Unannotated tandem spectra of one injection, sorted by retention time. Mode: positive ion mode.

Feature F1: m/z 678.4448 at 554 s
643.6381/999 641.6323/948 361.3561/229 360.3521/169 642.6386/73
362.3581/67 363.3622/35

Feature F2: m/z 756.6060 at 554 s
756.6064/999 643.6376/573 696.5880/254 641.6301/134 355.2507/123
746.7269/72 745.7387/71 703.6906/49 746.6804/44 680.6171/39

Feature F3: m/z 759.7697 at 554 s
756.6073/999 696.5859/441 643.6371/391 355.2511/306 746.7225/80
641.6291/79 373.2634/66 640.6262/61 745.7249/49 337.2461/33

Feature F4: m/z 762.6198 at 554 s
680.6199/999 762.6158/860 756.6087/534 696.5872/184 643.6379/169
184.0727/100 355.2513/77 759.5992/75 759.7303/73 702.6024/66

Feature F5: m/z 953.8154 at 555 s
680.6216/999 762.6127/696 640.6272/358 756.6094/271 279.1585/197
696.5919/88 675.6643/83 643.6417/70 184.0737/70 702.6075/44

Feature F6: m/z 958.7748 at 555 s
680.6208/999 958.7726/318 301.1409/272 640.6277/207 762.6155/141
279.1581/61 756.6078/51 675.6666/36 953.7632/31 696.5870/20

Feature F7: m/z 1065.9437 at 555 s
680.6218/999 958.7703/324 301.1415/257 640.6252/145 391.2835/103
762.6137/73 675.6659/43 756.6050/27

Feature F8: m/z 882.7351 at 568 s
882.7316/999 366.2646/153 88.1128/117 697.5152/54 279.0916/13
847.7592/9 778.5912/8 795.4876/6 366.2099/5

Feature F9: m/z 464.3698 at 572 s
74.0984/999 464.3667/407 158.0124/201 181.1738/98 181.1529/78
180.9962/59 88.1171/55 139.9287/52

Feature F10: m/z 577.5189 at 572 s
478.3890/999 577.5247/799 492.4079/229 478.2483/46 464.3808/44
475.3024/44 363.1728/37 149.0215/32 135.1147/24

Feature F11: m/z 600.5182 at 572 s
577.5201/999 478.3920/601 492.4037/154 577.6022/52 600.5120/47
492.3267/39 577.4764/37 464.3827/30 419.2476/30 577.3663/25

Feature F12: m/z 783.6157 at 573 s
760.5876/999 783.6135/917 577.5207/316 184.0739/269 478.3923/188
760.7153/129 492.4104/48 600.4769/40 760.7719/33 760.4589/32

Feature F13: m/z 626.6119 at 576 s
626.6104/999 353.3422/856 507.5164/450 442.3346/337 425.3115/278
367.3568/182 609.5954/169 609.5101/150 309.2416/117 381.3726/112

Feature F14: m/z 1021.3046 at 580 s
945.6987/999 603.5374/214 983.2711/203 1021.3090/142 983.7662/65

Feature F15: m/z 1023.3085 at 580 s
945.6975/999 1021.7195/775 1021.3123/189 603.5390/187 983.2742/176
1023.3073/133 983.7943/59 983.3256/33 338.3460/27 617.4659/27

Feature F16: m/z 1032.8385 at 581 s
1032.8401/999 945.6998/600 1021.7236/514 1023.7385/230 1023.3051/164
1021.3020/133 603.5397/114 184.0731/91 983.2632/91 983.7709/26

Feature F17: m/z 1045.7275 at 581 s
1032.8363/999 1040.7668/734 1045.7340/558 945.6928/309 1021.7247/225
695.5053/189 1021.3096/77 1023.2919/65 1023.7543/62 1023.7202/57

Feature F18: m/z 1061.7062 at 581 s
1045.7255/999 1032.8341/723 1040.7715/574 945.6989/224 1061.7036/183
1021.7335/141 695.5052/113 1023.7424/67 1023.3101/52 1045.8684/43

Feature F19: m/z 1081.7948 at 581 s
1045.7291/999 1032.8364/846 1040.7758/625 1061.7015/428 1061.8644/258
945.6949/237 1021.7324/211 695.5032/128 1023.3012/85 1023.7556/68

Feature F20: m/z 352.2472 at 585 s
74.0980/999 352.2464/390

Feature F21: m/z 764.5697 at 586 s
764.5723/999 579.5361/295 352.3570/251 623.5054/169 352.2447/127
184.0727/37 747.7424/34 102.1276/23 729.7400/13 413.2702/12

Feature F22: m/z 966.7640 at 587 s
966.7499/999 764.5742/598 579.5354/174 623.5023/148 621.4879/93
764.7646/39 352.3594/29 747.7532/25 764.7183/22 693.4887/15

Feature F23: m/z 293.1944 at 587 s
149.0232/999 205.0117/116 181.9755/76 163.9735/52 205.1687/28
128.9565/25 121.0238/22

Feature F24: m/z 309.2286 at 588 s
149.0231/999 309.2263/324 293.1626/249 293.2002/244 205.0088/225
293.2257/110 205.9958/104 251.1626/71 293.0775/66 205.1040/64

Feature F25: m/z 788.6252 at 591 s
788.6197/999 754.6926/441 184.0731/255 509.4578/210 301.1415/170
495.4423/138 380.2815/110 481.4250/107 537.4945/61 523.4747/48

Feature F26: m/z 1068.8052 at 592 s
788.6163/999 1068.7938/489 754.6919/221 184.0732/160 788.7490/158
509.4608/86 788.4935/77 723.5305/53 481.4280/52 301.1407/50

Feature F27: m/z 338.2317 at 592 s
59.0630/999 60.0837/361 60.0650/165 101.0594/76 223.2015/36

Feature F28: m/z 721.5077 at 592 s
59.0619/999 338.2351/989 338.3406/339 451.2207/281 704.7267/175
163.1445/169 580.5251/159 293.1949/113 135.1144/102 198.8407/93

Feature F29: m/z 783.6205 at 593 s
721.4880/999 736.6861/574 736.5805/176 736.5305/73 184.0731/71
338.2212/55 719.5806/48 338.3469/40 721.7360/38 719.7441/36

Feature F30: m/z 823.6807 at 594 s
818.7256/999 823.6793/643 547.4752/280 521.4567/163 573.4881/132
783.6143/123 792.7100/107 792.5542/95 545.4581/92 575.5007/79

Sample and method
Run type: pooled QC
Title: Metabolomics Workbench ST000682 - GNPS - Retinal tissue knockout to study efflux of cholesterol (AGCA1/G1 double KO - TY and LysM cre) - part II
